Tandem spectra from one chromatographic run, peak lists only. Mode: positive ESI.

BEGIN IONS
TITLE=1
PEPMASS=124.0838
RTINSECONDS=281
120.9799 100
END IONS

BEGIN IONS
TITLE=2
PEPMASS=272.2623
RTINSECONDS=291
254.2476 100
230.1460 23
207.0431 19
109.1009 18
255.2423 17
237.1904 15
253.2020 12
254.2089 11
254.1813 10
107.0868 8
END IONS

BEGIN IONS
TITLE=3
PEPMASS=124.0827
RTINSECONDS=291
124.0868 100
124.0412 71
124.1223 4
END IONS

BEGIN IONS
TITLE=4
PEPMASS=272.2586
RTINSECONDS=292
272.2609 100
254.2445 47
209.1316 17
255.2585 14
255.1760 13
253.1822 12
231.1197 12
END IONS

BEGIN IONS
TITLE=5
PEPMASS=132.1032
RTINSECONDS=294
132.1025 100
86.0959 17
90.9013 6
END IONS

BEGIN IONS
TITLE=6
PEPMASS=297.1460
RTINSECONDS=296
297.1435 100
257.2426 69
133.0613 39
295.0610 26
125.0296 26
149.0158 23
254.1942 22
235.1878 22
279.2006 19
261.1114 18
197.0436 18
295.1955 17
223.2154 16
199.0722 15
124.1170 14
279.1354 14
254.1121 13
205.0819 12
99.0748 11
258.2758 10
195.1222 8
END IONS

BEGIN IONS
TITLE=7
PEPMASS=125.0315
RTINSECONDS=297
125.0321 100
84.9610 33
102.9697 19
END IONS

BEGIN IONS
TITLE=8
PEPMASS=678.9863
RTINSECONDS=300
350.9911 100
348.9877 82
352.9890 26
349.9910 15
351.9814 10
331.0097 9
274.9834 8
392.0074 8
272.9106 8
327.1558 8
351.2124 7
218.0724 7
663.3709 7
253.1796 6
354.9886 6
235.0383 6
359.1897 6
315.9542 5
261.0999 5
484.2645 5
425.2137 5
238.2884 5
617.3440 5
176.0028 4
272.9722 4
349.2111 4
540.3298 4
230.0816 4
END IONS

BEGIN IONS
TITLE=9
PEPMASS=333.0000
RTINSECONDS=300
98.9833 100
176.9901 87
254.9911 37
174.9898 32
279.2325 28
331.0024 27
252.9945 26
162.0203 15
91.0582 13
189.0436 12
248.9666 12
297.2134 10
116.9947 10
300.2262 10
173.1082 10
331.2048 10
255.9987 9
204.0265 9
117.9975 8
295.2197 8
175.9933 8
213.0841 7
178.1264 6
316.9940 4
END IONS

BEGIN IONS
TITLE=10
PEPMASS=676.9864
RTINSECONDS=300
348.9895 100
350.9890 54
352.9857 15
272.9889 12
331.0010 11
351.9913 11
117.0857 11
406.2136 10
257.1229 9
400.1752 9
549.1298 9
335.1833 9
593.3840 9
251.1651 8
285.1654 8
350.0186 8
512.3065 8
271.1559 7
273.9892 7
354.9736 7
452.2155 7
520.2687 7
162.0644 7
429.2861 7
674.3730 7
451.2773 7
315.0209 6
619.1386 6
END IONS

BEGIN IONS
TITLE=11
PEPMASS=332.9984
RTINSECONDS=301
98.9842 100
176.9884 80
252.9916 42
254.9988 39
331.2055 23
228.8915 22
174.9905 19
331.0115 19
141.1225 16
231.0568 15
331.0960 13
255.9949 13
193.0013 12
299.1763 11
275.1301 9
253.8586 4
END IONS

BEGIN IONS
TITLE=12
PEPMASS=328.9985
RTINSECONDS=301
174.9920 100
98.9836 76
252.9980 44
176.9880 37
250.9995 31
251.9998 7
116.9933 6
193.0039 5
254.9921 5
286.2784 2
END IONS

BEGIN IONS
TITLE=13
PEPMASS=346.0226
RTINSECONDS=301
329.0056 100
98.9863 77
251.0032 73
253.0019 36
331.0027 32
327.0056 31
174.9887 29
115.0817 12
251.1982 11
198.8625 10
175.9928 9
206.1111 9
328.0135 9
177.1429 9
285.0009 9
197.0651 8
301.0627 6
309.2032 6
313.0613 6
332.4000 6
177.0897 5
100.9908 3
END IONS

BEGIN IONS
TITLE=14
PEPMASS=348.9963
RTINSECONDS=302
348.9938 100
331.0001 25
206.1668 18
272.9843 16
266.1964 16
329.2431 14
253.0010 12
209.0803 11
82.9454 11
98.9815 10
313.2094 10
176.9859 9
252.2020 9
286.1176 9
125.0331 9
330.0028 9
307.1859 8
254.0188 8
347.2168 8
253.9876 7
289.0635 7
333.3148 6
332.9979 6
184.2080 3
273.2227 3
END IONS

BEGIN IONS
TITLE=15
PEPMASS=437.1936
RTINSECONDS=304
437.1895 100
376.2249 23
403.2849 21
277.9603 19
114.0975 17
400.1431 16
435.2711 16
196.1458 15
349.2276 14
297.1382 13
422.2513 12
255.1125 12
339.2941 11
435.2263 10
213.1675 10
413.2713 10
376.2569 9
377.2558 8
113.0758 5
393.2133 3
END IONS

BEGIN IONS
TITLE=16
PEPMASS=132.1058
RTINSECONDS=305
132.1024 100
86.0957 65
87.1011 26
END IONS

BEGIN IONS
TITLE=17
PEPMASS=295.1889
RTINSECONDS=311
189.1190 100
221.1143 68
277.1405 65
166.0680 52
133.0688 51
91.0534 49
253.1461 46
175.1142 43
176.1109 43
125.0310 41
239.1724 41
277.1817 40
188.0815 40
272.9988 37
225.1830 35
101.0226 29
158.1023 29
256.2607 28
278.9832 28
216.9723 27
171.1073 21
214.0931 18
END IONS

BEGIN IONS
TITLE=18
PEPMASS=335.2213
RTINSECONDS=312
335.2190 100
269.1348 23
295.2265 20
316.0876 17
195.1002 12
332.2227 12
219.9429 11
254.9893 10
END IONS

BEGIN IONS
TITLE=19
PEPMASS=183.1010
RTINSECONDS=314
183.0989 100
155.1143 21
103.0757 19
172.9632 16
159.9692 15
95.0796 14
177.9729 10
97.9710 7
END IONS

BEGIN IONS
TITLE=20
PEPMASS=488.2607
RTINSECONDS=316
119.0858 100
415.2049 60
281.1418 24
205.1526 22
161.0128 18
181.1203 18
303.1662 18
417.2122 18
307.0967 16
206.1452 14
120.0883 14
426.9952 14
205.0869 13
196.1418 12
279.1271 12
327.1780 12
171.0986 11
233.1616 11
395.2455 11
445.0922 10
215.0593 9
416.2086 9
278.0713 8
282.1399 8
107.0816 7
291.3369 6
294.2669 6
279.8281 5
END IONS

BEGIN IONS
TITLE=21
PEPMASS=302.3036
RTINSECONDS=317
302.3038 100
296.9786 20
187.1493 13
227.0580 11
282.1865 11
284.1900 10
218.1195 9
277.8395 9
283.2346 8
250.1879 8
266.2794 7
213.1714 3
207.1694 3
END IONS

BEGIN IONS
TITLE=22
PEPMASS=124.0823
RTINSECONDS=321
96.8975 100
END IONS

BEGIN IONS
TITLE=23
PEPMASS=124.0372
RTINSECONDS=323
124.0865 100
124.0374 25
123.0918 8
END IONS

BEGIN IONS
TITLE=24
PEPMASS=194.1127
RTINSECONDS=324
167.0724 100
135.0421 33
132.9667 29
177.0996 28
95.0461 27
121.0646 17
119.0813 16
161.0934 5
END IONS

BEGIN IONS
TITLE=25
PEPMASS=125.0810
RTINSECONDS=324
84.9570 100
END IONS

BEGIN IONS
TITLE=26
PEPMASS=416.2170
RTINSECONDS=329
119.0860 100
135.0786 11
120.0886 11
281.1404 4
282.1402 3
136.0860 2
END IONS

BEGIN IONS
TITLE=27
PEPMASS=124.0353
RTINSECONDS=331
124.0858 100
123.0905 28
124.0420 22
124.0583 20
122.9803 13
123.0527 11
END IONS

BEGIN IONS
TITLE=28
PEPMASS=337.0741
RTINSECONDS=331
337.0717 100
335.3082 20
219.9009 16
299.0507 15
309.0370 15
219.1363 13
282.2483 13
331.2159 13
335.1196 9
265.1123 7
317.2083 6
277.1060 4
END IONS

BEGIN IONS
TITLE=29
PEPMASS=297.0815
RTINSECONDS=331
257.2539 100
225.0435 90
281.0421 77
265.0178 72
250.9530 63
285.0247 54
121.0994 49
267.9957 40
229.0016 34
238.2250 34
210.2003 33
135.1163 31
235.1742 30
293.1494 29
198.0516 28
267.1239 28
283.0265 28
291.1546 28
251.2336 26
266.9918 25
295.0907 23
295.2279 15
END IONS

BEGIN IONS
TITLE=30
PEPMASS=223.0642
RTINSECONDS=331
223.0641 100
200.9616 14
95.0826 12
207.0229 10
180.9489 9
209.0121 9
190.9961 9
163.0889 7
196.1053 7
159.9636 6
206.0321 6
206.8867 5
END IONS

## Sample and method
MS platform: maXis
Sample: run type: blank
Dataset: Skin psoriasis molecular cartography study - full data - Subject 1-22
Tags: Skin, Psoriasis
